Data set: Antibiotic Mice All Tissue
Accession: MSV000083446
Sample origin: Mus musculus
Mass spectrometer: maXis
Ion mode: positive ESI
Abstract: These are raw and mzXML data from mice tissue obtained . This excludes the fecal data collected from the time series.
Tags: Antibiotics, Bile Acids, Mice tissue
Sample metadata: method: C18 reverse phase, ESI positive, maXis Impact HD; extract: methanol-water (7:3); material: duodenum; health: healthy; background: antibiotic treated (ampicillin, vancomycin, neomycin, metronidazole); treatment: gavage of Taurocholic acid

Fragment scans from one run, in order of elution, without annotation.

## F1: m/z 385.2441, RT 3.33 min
mz,intensity
86.096,43
110.072,39
116.069,30
120.078,15
129.100,42
143.117,100
156.078,23
169.135,19
175.117,27
215.137,31

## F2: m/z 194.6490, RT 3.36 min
mz,intensity
83.061,19
84.081,100
85.082,14
86.097,22
91.055,8
93.046,9
110.070,30
144.083,11
169.073,8
170.057,12

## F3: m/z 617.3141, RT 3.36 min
mz,intensity
143.116,38
169.097,44
171.112,45
187.070,100
197.129,47
201.125,49
217.120,78
243.133,39
244.129,52
316.115,70

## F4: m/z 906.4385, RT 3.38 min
mz,intensity
416.176,45
527.251,17
545.261,23
656.288,36
657.287,16
674.297,52
769.377,19
787.381,42
788.383,18
906.444,100

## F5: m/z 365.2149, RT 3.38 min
mz,intensity
86.097,40
110.069,45
120.081,100
129.103,91
136.075,90
147.113,45
155.118,56
183.113,56
200.140,51
204.131,63

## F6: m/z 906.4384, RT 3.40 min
mz,intensity
416.178,17
516.229,15
527.248,18
545.259,20
656.290,33
674.295,43
675.300,14
769.369,18
787.383,39
906.437,100

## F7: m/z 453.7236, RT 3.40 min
mz,intensity
102.053,31
120.079,45
129.102,62
136.075,29
157.098,42
166.085,40
173.128,100
201.122,34
231.112,35
277.118,92

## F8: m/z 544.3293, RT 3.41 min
mz,intensity
86.096,100
129.103,68
157.133,48
185.088,46
185.130,52
197.128,69
199.179,85
201.122,52
215.142,47
227.173,66

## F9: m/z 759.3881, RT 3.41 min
mz,intensity
155.082,20
201.123,22
215.139,31
228.133,20
258.104,25
369.172,46
482.256,23
571.309,100
572.315,24
759.395,27

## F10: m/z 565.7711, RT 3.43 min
mz,intensity
120.081,24
147.079,20
185.164,25
201.088,20
201.123,30
229.117,29
279.133,100
280.132,24
427.102,36
511.122,23

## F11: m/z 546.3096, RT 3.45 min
mz,intensity
145.097,55
173.092,60
183.110,21
187.109,21
197.128,40
201.122,17
215.138,100
216.139,18
225.123,18
243.170,19

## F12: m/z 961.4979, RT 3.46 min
mz,intensity
361.203,19
501.232,23
532.227,26
600.296,75
601.284,18
614.317,19
696.357,29
713.378,61
841.435,23
961.500,100

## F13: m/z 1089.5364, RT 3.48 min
mz,intensity
598.245,9
616.266,10
729.339,20
814.365,9
824.436,10
842.431,19
970.499,12
971.488,11
1087.518,10
1089.536,100

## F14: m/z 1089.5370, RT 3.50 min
mz,intensity
456.270,11
458.217,12
527.294,12
616.259,10
729.320,14
743.382,11
842.421,32
843.422,13
970.475,13
1089.545,100

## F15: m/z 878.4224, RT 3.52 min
mz,intensity
136.078,14
213.090,16
278.112,17
413.204,18
431.214,93
432.212,15
448.216,35
545.263,18
876.446,17
878.423,100

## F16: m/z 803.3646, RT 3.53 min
mz,intensity
384.154,8
483.222,13
558.252,100
559.247,37
560.255,10
671.335,8
799.435,8
800.452,18
801.351,9
801.436,22

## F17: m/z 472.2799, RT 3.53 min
mz,intensity
129.101,39
136.078,37
147.114,56
183.148,37
199.179,100
215.139,43
227.170,40
229.117,61
229.154,67
243.137,36

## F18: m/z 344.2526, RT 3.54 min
mz,intensity
84.047,19
84.079,54
86.097,47
110.070,100
129.102,30
130.083,33
147.112,28
156.075,35
173.124,26
187.109,20

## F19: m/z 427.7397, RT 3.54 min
mz,intensity
86.095,8
136.073,8
185.163,12
187.107,100
188.109,9
197.126,8
200.103,12
215.138,14
229.154,17
243.109,9

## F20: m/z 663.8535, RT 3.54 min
mz,intensity
242.149,85
272.167,59
371.194,22
373.218,100
374.222,25
486.302,30
585.377,27
661.349,21
662.346,24
663.858,21

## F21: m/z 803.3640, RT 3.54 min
mz,intensity
229.152,18
384.155,20
483.216,16
558.252,100
559.260,26
613.306,27
712.375,24
799.431,26
800.417,41
801.430,51

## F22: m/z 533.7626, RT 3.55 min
mz,intensity
129.102,11
171.114,16
173.128,100
186.124,12
201.122,52
202.125,9
215.137,10
229.117,10
229.151,10
285.153,21

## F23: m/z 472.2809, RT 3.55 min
mz,intensity
86.096,33
129.101,47
147.113,29
156.075,30
197.127,31
215.139,43
227.174,37
229.115,36
229.154,100
243.137,32

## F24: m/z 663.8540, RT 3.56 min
mz,intensity
131.117,15
225.123,18
242.148,100
272.170,52
371.190,20
373.219,84
486.302,25
585.375,19
661.340,18
663.850,32

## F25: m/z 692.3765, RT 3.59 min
mz,intensity
240.133,33
259.094,18
342.128,90
360.137,45
413.167,100
414.163,19
431.176,47
689.358,31
690.371,23
692.369,92

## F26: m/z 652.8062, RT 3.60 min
mz,intensity
129.102,95
147.112,24
215.137,21
226.119,42
244.131,51
276.157,22
355.162,21
389.234,21
422.154,20
652.807,100

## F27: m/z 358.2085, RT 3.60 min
mz,intensity
129.102,19
141.102,13
156.101,19
158.091,16
175.118,31
183.113,17
197.126,14
201.121,100
214.155,14
229.129,16

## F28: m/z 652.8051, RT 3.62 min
mz,intensity
129.102,100
147.113,31
215.138,35
226.117,47
243.130,28
244.127,74
361.169,30
422.155,88
535.241,34
652.808,59

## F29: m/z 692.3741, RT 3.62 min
mz,intensity
203.102,30
242.112,24
257.124,19
260.124,33
342.127,16
345.215,33
373.208,46
413.169,23
472.279,23
692.372,100

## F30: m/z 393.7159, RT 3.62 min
mz,intensity
84.081,73
110.070,42
120.081,68
129.102,100
130.085,32
136.074,36
147.112,64
244.166,37
301.186,54
344.129,39

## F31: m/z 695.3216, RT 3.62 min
mz,intensity
203.103,48
242.113,48
260.123,89
345.213,87
373.206,100
374.209,23
472.277,46
692.372,78
693.372,52
695.322,59

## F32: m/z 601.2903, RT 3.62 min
mz,intensity
145.098,14
173.091,13
201.123,100
202.126,9
215.138,9
229.118,38
245.115,17
330.166,13
442.277,18
571.328,10

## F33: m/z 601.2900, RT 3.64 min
mz,intensity
136.075,21
201.122,100
215.140,23
217.116,20
229.117,60
242.151,25
245.112,67
277.118,43
330.166,19
442.279,23

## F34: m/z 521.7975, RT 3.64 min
mz,intensity
129.102,15
143.118,22
169.095,14
171.114,14
173.131,19
200.139,100
203.118,17
228.132,61
229.142,18
241.030,25

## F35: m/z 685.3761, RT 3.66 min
mz,intensity
200.101,72
229.152,100
230.112,61
388.181,65
417.234,85
472.240,47
538.263,54
555.293,65
668.370,49
685.378,55

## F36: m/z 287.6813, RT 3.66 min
mz,intensity
84.045,24
84.081,72
86.096,24
110.071,100
112.086,24
120.081,37
129.102,94
130.088,30
175.117,66
271.153,30

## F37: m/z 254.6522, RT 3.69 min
mz,intensity
84.081,29
110.071,100
111.072,8
120.081,26
129.102,27
130.085,18
156.076,19
175.118,16
178.131,11
190.063,8

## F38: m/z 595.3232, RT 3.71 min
mz,intensity
169.096,30
185.164,100
201.120,21
213.157,50
253.128,27
282.179,32
371.226,75
397.206,31
593.376,27
595.322,74

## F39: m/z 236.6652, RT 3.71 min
mz,intensity
84.080,59
86.097,23
110.071,100
112.087,35
116.072,33
120.080,26
129.101,41
130.088,23
158.092,22
175.118,51

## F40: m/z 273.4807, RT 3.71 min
mz,intensity
84.080,29
86.097,20
110.071,100
122.071,18
129.101,46
130.087,18
147.112,22
156.078,38
167.091,18
195.087,24

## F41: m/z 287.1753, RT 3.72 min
mz,intensity
84.080,59
86.097,35
110.072,63
112.084,24
120.081,48
129.101,85
136.077,43
147.112,23
156.076,21
175.118,100

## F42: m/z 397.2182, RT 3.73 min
mz,intensity
84.081,21
110.070,66
120.080,70
129.103,100
130.085,22
147.111,28
173.130,21
175.119,51
191.116,23
201.123,37

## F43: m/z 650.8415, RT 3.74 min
mz,intensity
147.110,34
157.133,96
185.126,100
233.160,27
240.097,39
258.108,27
261.153,27
314.172,41
649.327,34
650.833,28

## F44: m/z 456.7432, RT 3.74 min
mz,intensity
110.071,76
129.101,56
147.112,48
156.076,53
166.060,75
209.138,47
220.105,44
237.133,100
251.148,39
407.207,42

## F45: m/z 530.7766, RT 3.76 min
mz,intensity
86.096,62
120.080,54
129.102,82
143.117,51
187.108,54
201.124,60
230.113,50
249.123,63
277.117,100
331.160,45

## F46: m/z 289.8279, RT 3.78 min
mz,intensity
84.081,40
110.071,100
129.102,36
130.084,17
136.085,14
147.111,13
156.078,39
175.119,18
183.148,14
253.094,15

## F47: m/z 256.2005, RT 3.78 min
mz,intensity
84.081,77
85.082,17
93.046,16
98.059,14
110.071,100
112.087,12
120.082,19
129.102,20
138.128,68
175.118,12

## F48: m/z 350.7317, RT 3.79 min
mz,intensity
84.082,36
86.096,49
110.071,91
120.081,40
129.103,100
130.085,26
147.111,25
156.077,26
175.117,30
201.123,30

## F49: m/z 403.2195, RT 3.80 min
mz,intensity
84.081,37
120.080,33
124.087,29
129.102,100
136.074,27
170.091,61
175.118,29
183.147,27
244.166,24
299.131,25

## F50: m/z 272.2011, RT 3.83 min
mz,intensity
84.080,43
86.095,30
110.070,100
120.083,27
129.102,67
130.064,50
158.092,24
159.091,50
170.059,25
175.119,98

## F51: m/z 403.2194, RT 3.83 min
mz,intensity
84.081,24
86.096,22
110.071,46
120.080,35
129.102,100
130.087,20
136.075,20
187.142,21
197.126,18
244.166,40

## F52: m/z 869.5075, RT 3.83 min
mz,intensity
201.120,9
227.107,12
318.173,9
431.264,9
454.223,12
657.357,26
658.359,15
866.432,9
867.431,10
869.506,100

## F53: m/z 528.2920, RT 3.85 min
mz,intensity
129.101,38
130.049,36
147.075,100
213.160,20
215.143,23
217.118,22
229.153,22
244.129,56
245.117,21
260.161,21

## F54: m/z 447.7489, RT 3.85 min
mz,intensity
84.080,13
120.081,19
129.103,37
143.120,14
147.113,15
187.144,100
215.140,18
229.154,31
240.134,12
258.143,15

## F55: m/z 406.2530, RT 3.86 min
mz,intensity
86.096,38
110.070,54
129.102,100
136.075,35
143.118,37
159.091,30
175.118,29
199.182,43
201.122,35
212.103,48

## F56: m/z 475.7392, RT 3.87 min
mz,intensity
110.071,60
129.102,28
131.081,100
156.076,40
159.076,81
201.124,45
209.105,34
227.114,55
364.173,37
453.208,52

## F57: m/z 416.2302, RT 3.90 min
mz,intensity
86.097,21
110.072,15
120.080,14
129.102,31
159.112,100
175.118,35
187.107,32
217.081,15
245.076,29
271.177,16

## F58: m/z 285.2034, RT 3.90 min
mz,intensity
84.081,41
86.095,19
110.071,33
120.080,17
129.101,61
130.087,38
147.112,71
185.164,19
244.164,100
245.165,18

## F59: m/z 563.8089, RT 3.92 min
mz,intensity
101.071,33
129.102,67
185.163,34
200.101,86
201.086,83
212.102,36
215.136,34
218.111,100
229.120,31
562.302,32

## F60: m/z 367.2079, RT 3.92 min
mz,intensity
84.081,41
110.072,70
120.080,38
129.102,100
156.078,40
175.119,44
201.123,28
235.119,34
255.142,27
272.172,29

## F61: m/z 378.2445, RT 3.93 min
mz,intensity
86.096,42
110.071,72
120.079,59
129.102,90
136.075,46
175.118,100
241.126,89
255.143,76
258.152,51
272.169,78

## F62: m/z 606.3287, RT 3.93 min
mz,intensity
86.097,14
120.082,18
129.101,32
187.144,100
201.123,24
215.138,43
244.129,19
272.156,22
341.218,26
359.193,18

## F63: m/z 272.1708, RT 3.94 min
mz,intensity
84.081,50
103.055,25
110.072,100
115.087,22
120.080,78
129.102,77
130.086,16
130.105,17
175.119,56
197.102,31

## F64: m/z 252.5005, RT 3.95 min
mz,intensity
84.080,32
86.098,22
110.071,100
129.103,41
130.090,39
175.119,78
185.101,22
199.106,24
223.118,40
241.129,78

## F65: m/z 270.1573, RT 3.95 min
mz,intensity
84.081,57
86.096,18
103.054,31
110.070,70
120.081,100
129.102,74
147.111,16
156.076,34
175.120,21
185.095,15

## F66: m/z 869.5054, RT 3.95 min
mz,intensity
272.160,66
341.215,25
467.261,29
485.269,34
570.365,25
580.346,100
581.340,23
598.352,64
599.354,26
869.504,64

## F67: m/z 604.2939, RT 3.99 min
mz,intensity
86.098,37
129.099,26
157.131,60
185.127,100
185.166,34
187.107,22
213.157,33
284.195,73
462.268,30
480.277,38

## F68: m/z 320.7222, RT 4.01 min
mz,intensity
110.068,13
129.101,15
130.086,24
143.118,39
147.111,57
148.115,12
185.164,29
226.153,14
244.164,100
245.171,15

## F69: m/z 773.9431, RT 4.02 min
mz,intensity
126.022,4
337.251,3
462.264,19
463.268,5
480.275,100
481.278,27
482.276,8
498.286,22
499.290,6
516.297,8

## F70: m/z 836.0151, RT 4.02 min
mz,intensity
316.220,10
317.219,8
462.269,15
480.277,100
481.271,21
482.264,9
498.282,19
516.294,10
640.429,31
641.427,14

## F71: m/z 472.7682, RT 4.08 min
mz,intensity
86.096,45
143.115,33
185.165,43
197.127,52
199.180,35
215.140,32
228.132,33
242.149,61
243.134,43
428.258,100

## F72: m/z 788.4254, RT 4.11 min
mz,intensity
126.022,36
272.156,29
337.249,19
370.203,39
419.227,28
462.267,61
480.274,100
481.276,29
489.288,22
517.272,64

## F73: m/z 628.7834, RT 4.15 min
mz,intensity
105.066,24
181.058,19
215.139,16
216.098,100
278.151,23
328.117,14
480.285,20
481.281,13
522.265,26
523.280,15

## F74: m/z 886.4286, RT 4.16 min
mz,intensity
126.026,13
462.264,30
464.276,10
480.272,100
481.275,40
498.283,17
628.775,13
740.441,9
740.476,9
741.493,8

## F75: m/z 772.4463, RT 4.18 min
mz,intensity
126.022,5
462.265,24
463.267,7
480.275,100
481.279,26
482.277,9
498.285,31
499.287,8
514.808,4
516.294,9

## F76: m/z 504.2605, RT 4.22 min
mz,intensity
86.097,58
110.072,75
132.100,90
155.081,99
167.091,38
195.086,100
203.137,42
226.119,57
308.170,52
357.213,66

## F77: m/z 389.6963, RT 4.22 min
mz,intensity
86.096,18
103.054,19
110.071,84
120.080,100
121.084,18
129.103,18
130.086,18
199.178,18
207.125,13
235.115,30

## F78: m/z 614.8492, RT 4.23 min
mz,intensity
118.086,16
126.021,19
201.123,76
215.138,14
217.154,28
229.118,100
230.118,17
258.143,14
330.166,13
502.267,33

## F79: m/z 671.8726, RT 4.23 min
mz,intensity
185.164,100
186.168,22
199.108,26
213.157,63
227.103,46
229.154,27
462.259,32
480.279,55
565.800,40
566.298,40

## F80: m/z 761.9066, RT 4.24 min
mz,intensity
132.103,15
355.258,14
357.210,41
462.266,21
480.274,100
481.280,30
482.274,25
498.286,19
504.264,15
651.303,28

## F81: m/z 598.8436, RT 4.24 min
mz,intensity
86.096,11
157.131,54
185.126,48
242.147,100
243.150,14
275.169,9
327.235,35
355.232,26
421.730,9
455.212,13

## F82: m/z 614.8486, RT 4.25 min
mz,intensity
126.021,18
129.100,26
185.162,18
201.121,73
217.155,22
229.116,100
330.164,18
387.184,17
462.258,17
502.265,22

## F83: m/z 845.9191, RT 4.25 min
mz,intensity
244.126,100
245.128,21
357.213,6
359.177,4
413.234,6
462.262,6
480.271,20
481.276,10
590.296,5
845.914,8

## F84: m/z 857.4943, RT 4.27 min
mz,intensity
598.848,4
599.343,3
599.852,100
600.353,63
600.854,23
601.356,6

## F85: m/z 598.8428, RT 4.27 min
mz,intensity
120.079,13
143.118,14
157.131,50
171.112,13
185.125,33
242.146,100
243.147,11
327.234,45
355.229,29
421.728,12

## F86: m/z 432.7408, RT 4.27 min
mz,intensity
86.095,32
110.070,32
120.079,39
129.100,100
131.079,36
159.077,36
173.125,59
201.121,36
226.115,37
244.125,66

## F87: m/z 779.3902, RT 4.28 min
mz,intensity
237.123,31
265.112,35
462.262,44
480.273,100
481.275,38
496.269,41
522.809,29
607.298,41
607.627,67
607.962,47

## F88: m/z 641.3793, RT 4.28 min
mz,intensity
86.095,70
110.067,51
129.100,83
136.074,51
169.095,39
201.100,61
215.135,48
229.098,54
229.151,100
314.167,58

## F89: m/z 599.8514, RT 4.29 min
mz,intensity
120.081,36
129.100,18
143.119,28
157.132,73
171.112,17
185.128,40
242.149,100
327.237,45
355.230,17
599.851,40

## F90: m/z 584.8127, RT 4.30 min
mz,intensity
86.096,22
130.049,43
147.075,100
185.163,25
201.087,25
201.119,22
213.157,30
215.134,21
218.111,92
361.688,20

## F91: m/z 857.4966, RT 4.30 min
mz,intensity
462.259,9
478.256,8
480.271,11
496.268,9
599.338,9
599.793,7
599.851,100
600.352,70
600.852,28
601.359,8

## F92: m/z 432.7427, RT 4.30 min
mz,intensity
86.096,41
110.070,36
120.080,79
129.102,100
131.080,44
157.131,54
159.090,39
199.180,34
201.120,54
342.126,35

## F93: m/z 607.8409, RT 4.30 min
mz,intensity
86.096,14
129.101,25
155.081,11
159.091,25
215.134,34
237.120,12
243.130,29
244.128,100
245.131,18
316.124,13

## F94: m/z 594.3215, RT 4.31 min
mz,intensity
120.079,40
129.102,41
169.131,31
186.121,29
201.119,31
214.115,24
215.137,45
217.134,100
245.132,39
554.241,25

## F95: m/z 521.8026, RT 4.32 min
mz,intensity
120.079,100
129.101,39
136.074,21
143.117,78
159.090,30
171.112,53
185.091,26
217.135,24
363.219,38
428.266,34

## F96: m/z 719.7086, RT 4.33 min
mz,intensity
143.081,30
215.137,100
221.089,26
242.149,31
460.255,25
462.268,30
496.271,31
575.290,25
659.344,55
660.348,33

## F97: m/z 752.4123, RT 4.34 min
mz,intensity
279.134,54
462.266,49
463.270,26
468.752,30
478.262,31
480.283,47
495.799,27
496.274,100
497.280,39
498.291,34

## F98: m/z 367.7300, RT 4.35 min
mz,intensity
86.090,12
86.098,13
110.071,27
129.102,14
157.136,17
166.062,16
207.124,15
209.106,18
235.117,100
263.139,12

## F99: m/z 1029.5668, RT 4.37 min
mz,intensity
337.251,7
462.265,100
463.268,27
480.275,92
481.279,23
496.271,7
498.285,89
499.290,21
516.297,46
517.300,11

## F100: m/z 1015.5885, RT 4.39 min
mz,intensity
462.263,100
463.268,29
464.273,13
480.277,67
481.279,19
498.285,68
499.289,22
500.289,8
516.294,30
517.299,11

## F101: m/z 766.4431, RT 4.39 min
mz,intensity
337.255,9
462.265,100
463.266,29
464.276,21
480.274,52
481.279,13
498.283,49
499.287,20
516.297,26
517.299,11

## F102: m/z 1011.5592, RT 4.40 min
mz,intensity
337.249,15
462.262,100
463.275,13
464.268,5
480.273,65
481.271,13
498.282,35
499.298,5
516.299,19
517.288,4

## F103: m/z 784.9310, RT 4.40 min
mz,intensity
338.256,8
462.264,100
463.263,14
480.274,37
481.285,10
498.289,23
499.293,14
516.305,8
538.280,45
539.286,13

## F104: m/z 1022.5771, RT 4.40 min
mz,intensity
462.263,65
463.269,23
480.273,79
481.282,33
498.282,100
499.282,21
516.300,95
517.297,24
518.288,14
1015.590,28

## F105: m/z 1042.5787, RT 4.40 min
mz,intensity
462.264,54
463.266,24
480.278,44
481.269,20
498.289,77
516.298,40
517.305,28
1031.587,100
1032.572,42
1033.599,30

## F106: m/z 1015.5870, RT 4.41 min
mz,intensity
337.253,15
462.266,100
463.268,46
464.271,13
480.278,54
481.278,22
498.284,57
499.291,21
500.286,12
516.299,21

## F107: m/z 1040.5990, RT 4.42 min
mz,intensity
462.264,64
463.272,28
480.278,58
498.288,83
516.301,100
517.303,20
533.320,22
1031.593,81
1032.591,56
1033.604,20

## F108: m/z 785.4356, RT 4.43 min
mz,intensity
462.264,100
463.266,26
464.266,10
480.277,41
481.268,13
498.288,29
499.293,16
516.299,12
538.276,60
539.284,19

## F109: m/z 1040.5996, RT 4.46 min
mz,intensity
462.265,49
480.275,43
498.284,56
516.295,55
517.301,26
533.320,22
538.278,21
1031.587,100
1032.593,74
1033.586,36

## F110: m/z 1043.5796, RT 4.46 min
mz,intensity
462.267,45
480.274,37
481.274,13
498.288,64
516.298,76
533.327,19
538.284,18
1031.586,100
1032.591,48
1033.581,33

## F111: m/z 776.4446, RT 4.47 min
mz,intensity
337.251,11
462.264,100
463.269,31
464.267,9
480.275,71
481.278,21
498.285,63
499.289,19
516.296,33
517.299,11

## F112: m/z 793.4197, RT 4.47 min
mz,intensity
197.125,8
337.246,17
462.267,100
463.270,15
464.267,20
480.270,53
481.292,14
498.287,37
499.299,8
516.297,30

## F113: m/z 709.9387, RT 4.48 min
mz,intensity
214.115,100
215.116,9
244.163,27
263.137,17
264.146,10
299.204,15
327.199,49
328.199,16
462.264,39
463.266,18

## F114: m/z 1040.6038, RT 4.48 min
mz,intensity
462.264,24
480.275,22
498.282,46
499.287,14
516.295,44
517.301,14
538.280,16
1031.589,100
1032.582,56
1033.593,30

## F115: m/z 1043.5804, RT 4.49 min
mz,intensity
462.260,32
480.278,25
498.283,40
499.287,20
516.293,42
533.314,24
538.275,26
1031.586,100
1032.581,45
1033.577,22

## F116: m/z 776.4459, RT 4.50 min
mz,intensity
337.250,10
462.265,100
463.268,29
464.267,9
480.275,65
481.279,19
498.285,52
499.288,16
516.296,23
517.302,10

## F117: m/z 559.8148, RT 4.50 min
mz,intensity
130.054,26
147.075,100
199.178,74
227.173,83
248.121,60
256.138,22
284.143,20
326.241,41
397.315,16
531.254,23

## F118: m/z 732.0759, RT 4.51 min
mz,intensity
147.074,23
215.134,8
244.127,100
245.130,10
315.163,13
337.254,13
462.262,41
463.263,13
480.274,15
586.286,15
